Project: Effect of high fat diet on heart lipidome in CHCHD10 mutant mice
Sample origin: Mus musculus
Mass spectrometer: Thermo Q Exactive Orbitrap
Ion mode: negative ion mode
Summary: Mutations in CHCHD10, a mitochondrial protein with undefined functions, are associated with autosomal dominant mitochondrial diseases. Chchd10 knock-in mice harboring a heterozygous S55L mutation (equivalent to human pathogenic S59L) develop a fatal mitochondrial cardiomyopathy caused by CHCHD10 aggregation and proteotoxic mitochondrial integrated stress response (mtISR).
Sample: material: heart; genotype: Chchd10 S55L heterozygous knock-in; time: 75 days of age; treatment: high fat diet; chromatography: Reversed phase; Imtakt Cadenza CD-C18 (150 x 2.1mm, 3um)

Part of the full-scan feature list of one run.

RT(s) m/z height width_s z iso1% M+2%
933 780.5507 9.2e4 13 1 62 -
933 949.4643 8.1e4 12 1 63 -
933 943.4467 6.9e4 11 1 48 -
933 829.4630 6.1e4 12 - - -
933 759.5659 5.5e4 15 1 65 -
933 808.5502 5.2e4 9 - - -
933 1492.0107 4.4e4 7 - - -
933 899.5347 4.2e4 7 - - -
933 844.4196 3.8e4 13 - - -
933 242.9430 3.6e4 18 - - -
934 718.4818 3.1e5 11 1 32 7
934 803.4613 1.2e5 11 - - -
934 898.4676 1.0e5 11 - - -
934 953.5412 6.9e4 9 - - -
934 1068.6686 6.8e4 11 1 67 -
934 865.4605 5.8e4 12 - - -
934 897.4537 5.1e4 9 - - -
934 1331.6961 4.4e4 15 - - -
934 786.4711 3.7e4 14 1 65 -
935 831.5467 1.3e5 8 1 68 31
935 1263.7155 9.4e4 13 - - -
935 719.4641 9.1e4 15 1 65 -
935 1165.6895 6.3e4 13 1 76 36
935 848.5385 5.1e4 13 1 48 -
935 805.4585 3.6e4 9 - - -
935 1011.4350 3.3e4 8 - - -
935 846.4575 3.3e4 7 - - -
936 792.5180 1.2e5 13 1 47 17
936 939.4886 4.5e4 22 - - -
936 940.4910 4.4e4 11 2 65 -
936 910.5589 4.3e4 15 - - -
936 970.5282 3.4e4 8 - - -
937 838.5606 1.2e5 14 - - -
937 839.5045 9.2e4 7 1 46 -
937 748.4902 6.1e4 9 1 53 -
937 1332.7001 4.4e4 12 - - -
937 969.5643 4.0e4 13 - - -
937 1007.5108 3.7e4 7 - - -
937 954.5420 3.5e4 7 - - -
937 973.9824 3.4e4 11 - - -
939 1264.7151 1.3e5 14 - - -
939 939.9937 1.0e5 13 1 28 -
939 939.5271 9.4e4 8 1 66 -
939 880.5099 4.5e4 9 - - -
939 1238.6991 3.6e4 6 - - -
940 860.5816 6.8e4 13 1 66 -
941 812.5235 3.4e5 13 1 59 18
941 248.9215 6.0e4 30 - - -
942 1247.7237 3.5e5 14 1 80 29
942 1315.7107 1.0e5 13 1 77 -
942 1265.7184 8.7e4 12 1 43 -
942 839.5630 5.9e4 15 - - -
942 979.4864 5.0e4 12 - - -
942 965.9920 4.7e4 13 - - -
942 632.8857 4.0e4 18 - - -
942 881.5151 3.3e4 11 - - -
943 808.5140 2.3e5 16 1 37 -
943 844.5138 2.2e5 13 - - -
943 634.8810 1.0e5 21 1 43 40
943 892.4663 9.3e4 13 1 47 78
943 851.5169 8.9e4 11 1 47 -
943 602.4819 7.3e4 13 1 35 -
943 780.4793 7.1e4 12 1 49 -
943 914.4571 5.6e4 12 - - -
943 265.1474 5.3e4 27 - - -
943 602.8908 5.1e4 25 - - -
943 1237.6943 4.6e4 9 - - -
943 784.5491 4.4e4 8 - - -
943 996.4748 4.2e4 12 - - -
943 916.4684 4.1e4 20 - - -
943 396.1456 3.8e4 18 - - -
943 313.1642 3.7e4 12 - - -
943 889.5075 3.5e4 9 - - -
943 1544.0678 3.5e4 11 - - -
944 847.4857 2.9e5 12 1 45 11
944 231.9314 2.5e5 73 - - -
944 837.4923 2.2e5 13 - - -
944 911.4974 1.7e5 12 1 33 -
944 1508.0900 1.3e5 9 1 101 45
944 791.4979 1.1e5 12 1 35 -
944 820.4674 1.1e5 11 1 36 38
944 1517.0549 9.3e4 9 1 102 57
944 1539.0380 8.7e4 9 1 96 42
944 966.4665 8.4e4 9 - - -
944 950.5840 7.8e4 9 1 53 -
944 960.4521 7.1e4 9 1 62 -
944 846.4706 6.8e4 13 - - -
944 1552.0524 5.7e4 12 1 87 -
944 907.4925 4.8e4 18 - - -
944 857.4639 4.3e4 11 - - -
944 1535.1015 4.0e4 8 - - -
944 633.8850 4.0e4 15 - - -
944 410.1616 3.7e4 16 - - -
944 983.4538 3.5e4 13 1 40 -
944 901.4723 3.4e4 13 - - -
944 254.0149 3.2e4 20 - - -
944 1309.6939 3.2e4 12 - - -
946 898.4850 2.2e5 12 1 64 20
946 902.5914 1.9e5 12 1 61 22
946 1530.0707 9.2e4 11 1 96 47
946 965.4847 6.7e4 11 - - -
946 928.4869 6.4e4 13 1 54 -
946 973.4698 5.8e4 13 - - -
946 922.4741 5.7e4 12 - - -
946 933.5013 5.6e4 9 - - -
946 1561.0135 4.7e4 9 1 116 -
946 923.4541 4.5e4 7 - - -
946 560.4761 3.6e4 29 - - -
946 921.4572 3.4e4 12 - - -
946 908.4392 3.2e4 9 1 46 99
947 821.5286 3.3e5 14 1 48 15
947 860.4977 2.4e5 14 1 40 -
947 811.4993 1.4e5 13 - - -
947 859.4856 9.1e4 14 - - -
947 833.4804 6.4e4 13 1 49 65
947 855.4641 6.2e4 8 - - -
947 945.4762 5.9e4 6 - - -
947 1028.4388 4.6e4 8 1 31 -
947 990.4550 3.5e4 9 - - -
948 774.5073 2.4e5 12 - - -
948 873.4990 1.3e5 13 - - -
948 905.4811 1.1e5 13 1 62 -
948 825.5042 9.1e4 13 - - -
948 915.4733 8.5e4 14 - - -
948 868.5304 7.6e4 7 - - -
948 845.5167 6.3e4 14 - - -
948 962.4568 5.1e4 13 - - -
948 927.4709 4.9e4 6 - - -
948 970.5769 4.6e4 8 - - -
948 1529.0768 4.1e4 8 - - -
949 795.5580 1.1e5 9 1 52 -
949 853.4667 6.2e4 13 - - -
949 1585.1162 5.3e4 5 - - -
949 836.5357 3.4e4 12 - - -
950 958.0122 5.3e4 12 - - -
951 944.5634 3.1e5 8 1 71 18
951 778.5687 1.8e5 12 1 39 -
951 1221.7461 1.7e5 11 1 64 30
951 856.5082 1.5e5 8 1 57 57
951 1012.5495 9.8e4 6 1 49 -
951 961.5509 7.8e4 9 - - -
951 924.4986 6.3e4 9 1 91 -
951 340.2027 5.8e4 34 - - -
951 766.5022 5.6e4 7 1 37 -
951 924.5598 5.6e4 9 1 60 -
951 732.5635 5.1e4 6 - - -
951 379.2679 5.1e4 35 - - -
951 689.0049 5.1e4 6 - - -
951 820.5507 4.9e4 6 - - -
951 1006.5327 4.3e4 5 - - -
951 782.5342 4.1e4 4 - - -
951 831.5709 4.1e4 12 - - -
951 1029.5383 3.6e4 9 - - -
951 373.0096 3.3e4 15 - - -
953 736.4927 3.1e5 13 - - -
953 870.5581 1.6e5 13 - - -
953 866.5468 9.0e4 9 - - -
953 768.5389 7.7e4 9 - - -
953 789.5781 6.6e4 6 1 66 -
953 738.4992 5.7e4 6 - - -
953 1208.7618 4.7e4 8 - - -
953 1065.4920 4.0e4 6 - - -
953 951.5188 3.9e4 4 - - -
954 806.5348 6.4e4 12 - - -
954 1273.7391 5.8e4 5 - - -
954 1581.0821 5.8e4 7 1 99 -
954 1070.4957 4.0e4 6 1 99 -
954 1122.5109 3.3e4 5 - - -
955 1003.5224 1.5e5 8 1 54 -
955 1560.1059 1.4e5 15 1 71 -
955 910.5179 1.1e5 7 - - -
955 797.5349 7.9e4 9 - - -
955 976.5058 6.6e4 9 - - -
955 1066.4791 6.2e4 6 - - -
956 1002.5072 1.2e5 10 - - -
956 995.4942 6.6e4 8 - - -
956 766.5386 5.6e4 8 - - -
957 908.5187 2.6e5 24 - - -
957 998.4899 1.9e5 7 - - -
957 737.4965 1.6e5 10 - - -
957 1055.5356 1.3e5 23 - - -
957 1065.9939 7.3e4 7 - - -
957 1568.0669 6.1e4 7 - - -
957 720.4968 3.6e4 10 - - -
958 934.5221 4.1e5 16 - - -
958 902.5307 3.9e5 15 1 51 -
958 1559.1014 1.8e5 10 - - -
958 1048.5049 1.8e5 10 1 41 -
958 996.4898 1.4e5 20 1 75 -
958 964.5408 1.4e5 18 1 77 -
958 1041.4884 1.1e5 9 - - -
958 1038.4963 9.2e4 21 - - -
958 294.1786 7.7e4 12 - - -
960 1165.9877 2.3e5 77 - - -
960 851.6314 2.1e5 12 - - -
960 847.5338 2.1e5 12 1 69 -
960 991.6392 1.3e5 18 - - -
960 212.8934 1.3e5 14 - - -
960 944.5004 7.9e4 8 - - -
960 619.4343 4.7e4 8 - - -
